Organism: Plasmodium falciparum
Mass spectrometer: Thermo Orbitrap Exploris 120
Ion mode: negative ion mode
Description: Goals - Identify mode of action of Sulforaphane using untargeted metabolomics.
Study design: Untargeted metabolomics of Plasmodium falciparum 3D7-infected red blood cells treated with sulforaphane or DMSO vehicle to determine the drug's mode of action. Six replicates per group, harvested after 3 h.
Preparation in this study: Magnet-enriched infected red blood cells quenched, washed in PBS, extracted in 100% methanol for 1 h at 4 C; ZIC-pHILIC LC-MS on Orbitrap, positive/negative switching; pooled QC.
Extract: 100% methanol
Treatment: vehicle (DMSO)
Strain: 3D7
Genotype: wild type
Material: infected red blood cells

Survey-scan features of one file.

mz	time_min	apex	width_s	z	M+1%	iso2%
195.051	15.77	8.4e4	26	-	-	-
321.060	15.77	8.1e4	10	-	-	-
169.098	15.79	3.0e5	28	1	9	-
265.057	15.79	1.3e5	12	-	-	-
740.495	15.79	1.2e5	12	-	-	-
347.161	15.79	1.1e5	9	-	-	-
224.166	15.79	9.7e4	25	-	-	-
187.061	15.79	7.9e4	167	-	-	-
243.081	15.79	7.5e4	17	-	-	-
307.151	15.79	7.4e4	28	-	-	-
219.066	15.81	1.9e5	12	-	-	-
185.091	15.81	1.8e5	10	-	-	-
331.184	15.81	1.8e5	10	1	14	21
611.403	15.81	1.4e5	21	1	36	-
203.089	15.82	1.9e5	15	-	-	-
331.100	15.82	8.3e4	11	-	-	-
121.041	15.84	1.7e5	71	-	-	-
147.030	15.85	1.2e5	69	-	-	-
370.235	15.87	7.9e4	27	-	-	-
170.082	15.93	8.1e4	128	-	-	-
195.906	16.07	3.0e5	8	1	11	-
117.929	16.08	1.0e5	12	-	-	-
192.911	16.18	1.1e5	5	-	-	-
548.312	16.24	6.8e4	43	-	-	-
272.883	16.31	4.1e5	4	-	-	-
117.929	16.31	3.3e5	4	-	-	-
192.911	16.31	2.5e5	4	-	-	-
569.265	16.31	2.0e5	4	-	-	-
118.918	16.31	1.8e5	5	-	-	-
114.934	16.31	1.5e5	6	-	-	-
284.919	16.31	9.7e4	7	-	-	-
196.903	16.31	9.6e4	6	-	-	-
485.159	16.31	7.3e4	6	-	-	-
273.891	16.31	6.7e4	15	1	31	-
273.883	16.31	6.7e4	6	-	-	-
166.054	16.33	4.2e5	50	-	-	-
95.976	16.38	7.5e4	33	-	-	-
208.934	16.38	7.3e4	25	-	-	-
272.894	16.39	8.7e4	15	-	-	-
166.054	16.41	4.5e5	9	-	-	-
139.007	16.44	7.8e4	31	-	-	-
80.965	16.59	4.2e5	313	-	-	-
469.339	16.59	6.8e4	23	1	27	-
229.062	16.61	1.8e5	24	-	-	-
184.994	16.61	1.0e5	39	-	-	-
195.906	16.65	5.1e5	4	-	-	-
569.265	16.65	2.2e5	5	-	-	-
124.040	16.67	6.9e4	143	-	-	-
521.328	16.68	4.2e5	12	1	24	-
369.198	16.68	3.9e5	16	1	15	-
695.440	16.68	1.2e5	12	-	-	-
385.163	16.68	1.1e5	16	1	18	-
178.060	16.68	1.0e5	21	-	-	-
131.083	16.70	5.4e5	19	1	6	-
347.216	16.70	3.2e5	14	-	-	-
116.928	16.70	3.2e5	5	-	-	-
597.387	16.70	1.7e5	47	1	38	-
369.186	16.70	1.3e5	17	1	17	15
460.190	16.70	1.2e5	21	1	18	-
543.297	16.70	8.1e4	12	1	31	-
195.086	16.71	2.5e5	23	-	-	-
101.024	16.74	2.6e5	78	-	-	-
213.084	16.74	1.5e5	24	1	13	-
165.041	16.74	1.4e5	7	-	-	-
384.192	16.76	2.0e5	23	1	17	-
195.906	16.78	3.0e5	4	-	-	-
272.883	16.78	1.3e5	5	-	-	-
569.265	16.78	1.2e5	5	-	-	-
167.983	16.82	1.0e5	38	-	-	-
166.054	16.93	4.8e5	27	-	-	-
195.906	17.02	4.2e5	4	-	-	-
239.140	17.02	2.8e5	132	-	-	-
272.883	17.02	2.5e5	4	-	-	-
192.911	17.02	1.2e5	4	-	-	-
284.919	17.02	7.0e4	4	-	-	-
117.929	17.04	1.3e5	4	-	-	-
143.915	17.04	6.7e4	6	-	-	-
90.971	17.07	2.1e5	166	-	-	-
272.894	17.11	1.1e5	41	-	-	-
195.906	17.16	4.7e5	4	1	8	-
272.883	17.16	3.5e5	4	-	-	-
117.929	17.16	1.9e5	4	-	-	-
192.911	17.16	1.2e5	6	-	-	-
118.918	17.16	9.5e4	4	-	-	-
196.903	17.16	7.6e4	4	-	-	-
284.920	17.16	6.9e4	6	-	-	-
114.934	17.16	6.6e4	6	-	-	-
166.054	17.19	5.6e5	15	-	-	-
448.230	17.19	1.7e5	62	-	-	-
195.906	17.31	6.0e5	4	-	-	-
272.883	17.31	3.2e5	4	-	-	-
117.929	17.31	2.8e5	4	-	-	-
192.911	17.31	1.8e5	4	-	-	-
114.934	17.31	1.1e5	6	-	-	-
196.903	17.31	7.4e4	5	-	-	-
284.919	17.31	6.9e4	4	-	-	-
485.160	17.31	6.8e4	6	-	-	-
166.054	17.33	5.6e5	9	-	-	-
195.906	17.50	3.0e5	7	-	-	-
272.883	17.50	1.9e5	7	-	-	-
117.929	17.50	1.4e5	4	-	-	-
192.911	17.50	8.3e4	7	-	-	-
166.054	17.56	6.2e5	19	-	-	-
116.928	17.64	2.4e5	11	-	-	-
164.035	17.67	2.7e5	131	-	-	-
611.403	17.67	2.6e5	30	1	34	8
327.181	17.68	1.2e5	12	1	19	-
331.150	17.70	1.2e5	6	-	-	-
220.971	17.70	9.9e4	4	-	-	-
310.902	17.72	6.7e5	4	-	-	-
251.096	17.72	6.5e5	8	1	13	-
292.891	17.72	5.2e5	4	-	-	-
235.953	17.72	4.9e5	5	-	-	-
154.947	17.72	4.8e5	5	-	-	-
127.948	17.72	4.3e5	6	-	-	-
210.932	17.72	3.9e5	5	-	-	-
286.912	17.72	3.7e5	4	-	-	-
95.976	17.72	3.3e5	6	-	-	-
313.931	17.72	3.1e5	5	-	-	-
173.957	17.72	3.1e5	5	1	11	-
329.153	17.72	2.9e5	7	-	-	-
545.119	17.72	2.8e5	6	1	31	-
200.986	17.72	2.7e5	5	-	-	-
174.955	17.72	1.9e5	5	-	-	-
304.928	17.72	1.7e5	5	-	-	-
463.191	17.72	1.7e5	14	1	27	-
184.958	17.72	1.6e5	6	-	-	-
269.941	17.72	1.6e5	6	-	-	-
288.909	17.72	1.6e5	5	-	-	-
240.067	17.72	1.6e5	6	-	-	-
347.918	17.72	1.4e5	5	-	-	-
309.170	17.72	1.4e5	15	-	-	-
357.061	17.72	1.4e5	12	1	24	-
200.002	17.72	1.4e5	8	-	-	-
252.884	17.72	1.3e5	3	-	-	-
461.160	17.72	1.3e5	8	-	-	-
183.974	17.72	1.2e5	5	-	-	-
199.007	17.72	1.2e5	4	-	-	-
168.981	17.72	1.1e5	11	-	-	-
293.891	17.72	1.0e5	6	-	-	-
78.919	17.72	1.0e5	4	-	-	-
242.176	17.72	1.0e5	16	-	-	-
244.961	17.72	8.8e4	6	-	-	-
209.934	17.72	8.8e4	5	-	-	-
136.991	17.72	8.5e4	11	-	-	-
154.966	17.72	8.3e4	12	-	-	-
351.185	17.72	8.0e4	5	-	-	-
82.954	17.72	7.6e4	6	-	-	-
234.921	17.72	7.5e4	6	-	-	-
356.171	17.73	5.3e5	7	1	20	-
185.075	17.73	4.5e5	7	-	-	-
370.869	17.73	2.5e5	4	-	-	-
474.843	17.73	2.1e5	5	-	-	-
414.876	17.73	1.5e5	6	1	27	-
233.924	17.73	1.2e5	5	-	-	-
311.901	17.73	1.1e5	4	-	-	-
254.883	17.73	1.0e5	6	-	-	-
80.917	17.73	9.0e4	4	-	-	-
366.047	17.73	8.4e4	4	-	-	-
112.937	17.73	8.3e4	10	-	-	-
425.061	17.73	7.9e4	5	-	-	-
411.090	17.73	7.1e4	5	-	-	-
390.949	17.73	7.1e4	5	-	-	-
348.935	17.73	6.8e4	11	-	-	-
405.265	17.73	6.8e4	9	-	-	-
272.883	17.75	2.8e5	6	-	-	-
139.007	17.75	2.5e5	13	-	-	-
587.359	17.75	2.3e5	9	1	31	-
195.906	17.75	1.9e5	6	-	-	-
192.911	17.75	8.2e4	6	-	-	-
350.860	17.75	6.9e4	5	-	-	-
273.883	17.75	6.9e4	5	-	-	-
236.105	17.78	6.7e5	13	1	13	-
123.902	17.79	7.4e5	5	-	-	-
252.924	17.79	3.5e5	12	-	-	-
234.914	17.79	3.0e5	11	-	-	-
191.020	17.79	2.4e5	11	-	-	-
312.891	17.79	2.2e5	11	-	-	-
330.902	17.79	2.0e5	10	-	-	-
220.147	17.79	1.3e5	16	-	-	-
307.142	17.79	7.9e4	5	-	-	-
348.912	17.79	7.9e4	10	-	-	-
293.187	17.79	7.8e4	12	-	-	-
357.141	17.81	7.0e5	11	1	13	9
174.947	17.81	3.2e5	13	-	-	-
571.367	17.81	2.3e5	7	1	39	-
121.041	17.81	1.7e5	68	-	-	-
420.227	17.81	1.2e5	6	-	-	-
134.865	17.81	1.1e5	9	-	-	-
519.344	17.81	1.0e5	8	-	-	-
98.949	17.81	9.3e4	17	-	-	-
202.984	17.81	9.0e4	11	-	-	-
299.863	17.81	7.8e4	8	-	-	-
203.834	17.81	7.4e4	5	-	-	-
480.183	17.81	7.1e4	10	-	-	-
745.513	17.82	3.3e5	12	1	59	18
111.000	17.82	3.0e5	22	-	-	-
585.383	17.82	1.8e5	8	1	35	-
209.155	17.82	1.3e5	16	-	-	-
646.395	17.82	1.2e5	5	-	-	-
391.153	17.82	9.4e4	5	-	-	-
225.796	17.82	9.1e4	5	-	-	-
185.082	17.82	6.6e4	24	-	-	-
548.312	17.84	4.6e5	6	-	-	-
591.343	17.84	3.2e5	11	1	33	-
547.317	17.84	1.6e5	7	-	-	-
533.310	17.84	1.3e5	5	-	-	-
132.868	17.84	1.2e5	11	-	-	-
599.399	17.84	1.0e5	5	-	-	-
225.150	17.84	9.6e4	11	-	-	-
823.493	17.84	9.4e4	6	1	50	-
366.035	17.84	7.6e4	15	-	-	-
221.155	17.85	7.2e5	33	-	-	-
178.067	17.85	6.2e5	6	-	-	-
261.137	17.85	4.0e5	11	1	15	37
623.333	17.85	3.2e5	7	1	30	-
285.134	17.85	2.1e5	15	-	-	-
207.139	17.85	1.6e5	15	-	-	-
238.892	17.85	1.2e5	8	-	-	-
186.073	17.85	9.6e4	7	-	-	-
644.419	17.85	7.1e4	5	-	-	-
100.040	17.85	6.7e4	171	-	-	-
399.188	17.87	5.6e5	10	1	18	-
479.181	17.87	4.0e5	11	-	-	-
336.898	17.87	3.7e5	9	1	31	-
550.310	17.87	2.7e5	11	-	-	-
703.432	17.87	2.6e5	8	1	50	-
176.936	17.87	1.7e5	23	-	-	-
193.080	17.87	1.5e5	6	-	-	-
563.312	17.87	1.5e5	5	-	-	-
836.543	17.87	1.5e5	7	-	-	-
529.127	17.87	1.3e5	11	-	-	-
524.327	17.87	1.3e5	8	2	49	-
531.335	17.87	1.2e5	12	-	-	-
837.509	17.87	1.1e5	5	-	-	-
439.140	17.87	1.1e5	9	-	-	-
543.143	17.87	9.5e4	9	-	-	-
760.514	17.87	9.4e4	7	-	-	-
646.896	17.87	9.4e4	6	-	-	-
257.176	17.87	8.6e4	12	-	-	-
181.014	17.87	8.4e4	6	-	-	-
470.009	17.87	8.0e4	14	-	-	-
236.903	17.87	7.8e4	7	-	-	-
769.443	17.87	7.2e4	7	-	-	-
465.165	17.88	7.3e5	10	1	19	10
96.970	17.88	5.9e5	24	-	-	-
786.530	17.88	3.4e5	28	-	-	-
171.139	17.88	3.3e5	13	-	-	-
810.529	17.88	2.5e5	12	-	-	-
308.057	17.88	1.8e5	13	-	-	-
335.902	17.88	1.3e5	8	-	-	-
589.328	17.88	9.6e4	12	-	-	-
296.044	17.88	8.6e4	9	-	-	-
838.560	17.88	8.3e4	7	-	-	-
264.952	17.88	7.2e4	13	-	-	-
533.812	17.88	6.8e4	8	-	-	-
557.158	17.88	6.8e4	6	-	-	-
627.284	17.90	1.9e5	11	1	32	-
306.076	17.90	1.6e5	17	-	-	-
224.166	17.90	1.5e5	22	-	-	-
185.155	17.90	1.5e5	18	-	-	-
396.865	17.90	1.4e5	15	-	-	-
861.551	17.90	1.1e5	14	-	-	-
330.050	17.90	8.7e4	10	-	-	-
82.279	17.90	6.8e4	6	-	-	-
76.970	17.91	7.4e5	11	-	-	-
580.284	17.91	3.7e5	11	1	30	-
277.145	17.91	3.2e5	10	-	-	-
863.565	17.91	3.0e5	18	1	52	-
267.109	17.91	2.2e5	29	-	-	-
496.326	17.91	1.8e5	24	-	-	-
535.290	17.91	1.6e5	9	-	-	-
244.985	17.91	1.1e5	16	-	-	-
93.001	17.91	1.1e5	23	-	-	-
96.009	17.91	1.1e5	10	-	-	-
168.050	17.91	1.1e5	13	-	-	-
661.422	17.91	8.4e4	8	-	-	-
92.022	17.91	6.7e4	20	-	-	-
533.253	17.93	3.4e5	10	1	27	-
531.255	17.93	2.9e5	10	1	34	-
294.135	17.93	1.5e5	12	-	-	-
258.921	17.93	1.2e5	10	-	-	-
230.986	17.93	1.0e5	5	-	-	-
663.426	17.93	8.8e4	10	-	-	-
190.135	17.93	8.8e4	16	-	-	-
225.125	17.93	8.7e4	15	-	-	-
93.021	17.93	8.4e4	20	-	-	-
377.142	17.93	7.9e4	13	-	-	-
96.977	17.94	3.1e5	12	-	-	-
391.297	17.94	2.1e5	17	-	-	-
276.932	17.94	2.0e5	11	-	-	-
198.954	17.94	1.8e5	20	-	-	-
285.271	17.94	8.7e4	8	-	-	-
764.508	17.94	8.5e4	6	-	-	-
275.935	17.94	6.9e4	7	-	-	-
538.343	17.94	6.7e4	12	-	-	-
95.980	17.96	3.8e5	12	-	-	-
421.227	17.96	2.6e5	28	-	-	-
985.726	17.96	9.9e4	5	-	-	-
278.140	17.96	8.4e4	7	-	-	-
122.025	17.96	7.7e4	16	-	-	-
200.088	17.96	7.1e4	8	-	-	-
159.085	17.97	1.4e5	13	-	-	-
943.652	17.97	9.9e4	6	-	-	-
355.187	17.97	9.2e4	12	-	-	-
490.874	17.97	8.2e4	12	-	-	-
806.539	17.97	8.1e4	5	-	-	-
495.323	17.99	4.4e5	27	-	-	-
597.301	17.99	2.8e5	6	-	-	-
292.192	17.99	2.6e5	16	-	-	-
167.058	17.99	1.2e5	16	-	-	-
78.959	17.99	1.1e5	16	-	-	-
569.265	17.99	1.0e5	8	-	-	-
749.489	17.99	9.9e4	6	-	-	-
111.020	17.99	8.0e4	14	-	-	-
822.577	17.99	7.2e4	10	-	-	-
82.279	18.00	2.4e5	6	-	-	-
746.546	18.00	2.4e5	8	-	-	-
198.059	18.00	1.3e5	11	-	-	-
655.321	18.00	1.1e5	15	-	-	-
875.685	18.00	9.1e4	8	-	-	-
473.311	18.00	8.5e4	16	-	-	-
462.246	18.02	4.2e5	11	1	29	-
137.024	18.02	1.6e5	11	-	-	-
845.563	18.02	1.6e5	16	-	-	-
235.170	18.02	1.3e5	12	-	-	-
714.477	18.02	1.2e5	10	-	-	-
294.065	18.02	9.9e4	11	-	-	-
288.157	18.04	3.4e5	14	-	-	-
168.030	18.04	2.8e5	12	-	-	-
236.125	18.04	2.3e5	25	-	-	-
403.249	18.04	1.4e5	9	-	-	-
280.236	18.04	1.3e5	6	-	-	-
715.471	18.04	9.9e4	16	-	-	-
125.900	18.05	5.5e5	13	-	-	-
771.533	18.05	1.2e5	8	-	-	-
328.155	18.05	9.4e4	16	-	-	-
277.174	18.07	2.9e5	8	-	-	-
420.226	18.07	1.7e5	17	-	-	-
81.281	18.07	1.1e5	16	-	-	-
579.241	18.07	1.0e5	21	-	-	-
888.585	18.08	3.1e5	26	-	-	-
570.383	18.08	2.6e5	13	1	44	-
763.506	18.08	2.0e5	22	-	-	-
488.272	18.08	1.9e5	18	-	-	-
276.197	18.08	1.8e5	28	-	-	-
972.712	18.08	1.5e5	16	-	-	-
222.158	18.08	1.4e5	5	-	-	-
619.394	18.08	1.3e5	31	-	-	-
285.182	18.08	1.1e5	10	-	-	-
227.165	18.08	1.1e5	17	-	-	-
407.266	18.08	1.0e5	19	-	-	-
185.106	18.08	8.3e4	16	-	-	-
775.474	18.10	6.7e5	27	-	-	-
226.158	18.10	2.2e5	18	-	-	-
787.533	18.10	2.0e5	16	-	-	-
505.359	18.10	2.0e5	16	-	-	-
341.281	18.10	1.8e5	23	-	-	-
207.150	18.10	1.6e5	16	-	-	-
205.833	18.10	1.1e5	13	-	-	-
291.209	18.11	3.0e5	9	-	-	-
221.082	18.11	1.9e5	8	-	-	-
248.080	18.11	1.7e5	13	-	-	-
441.252	18.11	1.3e5	9	-	-	-
788.546	18.13	6.7e5	30	-	-	-
269.249	18.13	6.1e5	11	1	19	-
79.957	18.13	5.4e5	8	-	-	-
138.020	18.13	5.3e5	13	-	-	-
230.155	18.13	4.9e5	12	-	-	-
253.217	18.13	4.1e5	11	-	-	-
583.408	18.13	3.4e5	10	-	-	-
227.208	18.13	3.1e5	9	-	-	-
361.260	18.13	2.4e5	30	-	-	-
729.555	18.13	2.3e5	16	-	-	-
243.197	18.13	2.2e5	12	-	-	-
215.838	18.13	2.1e5	16	-	-	-
299.202	18.13	2.0e5	7	-	-	-
246.150	18.13	1.9e5	14	-	-	-
253.144	18.13	1.8e5	21	-	-	-
677.459	18.13	1.8e5	13	-	-	-
505.348	18.13	1.7e5	7	-	-	-
227.191	18.13	1.3e5	5	-	-	-
750.544	18.13	1.2e5	42	-	-	-
271.228	18.14	7.1e5	14	1	29	-
269.212	18.14	6.0e5	8	-	-	-
691.458	18.14	5.8e5	13	-	-	-
339.185	18.14	4.6e5	11	-	-	-
695.508	18.14	4.0e5	9	-	-	-
236.129	18.14	2.8e5	25	-	-	-
233.155	18.14	2.8e5	9	-	-	-
494.335	18.14	2.7e5	15	-	-	-
307.195	18.14	2.5e5	11	-	-	-
397.227	18.14	2.4e5	7	-	-	-
762.514	18.14	2.0e5	21	-	-	-
367.216	18.14	1.9e5	16	-	-	-
714.509	18.14	1.8e5	32	-	-	-
289.184	18.14	1.4e5	16	-	-	-
75.390	18.16	7.4e5	15	-	-	-
746.537	18.16	7.4e5	12	1	24	-
309.174	18.16	7.3e5	12	-	-	-
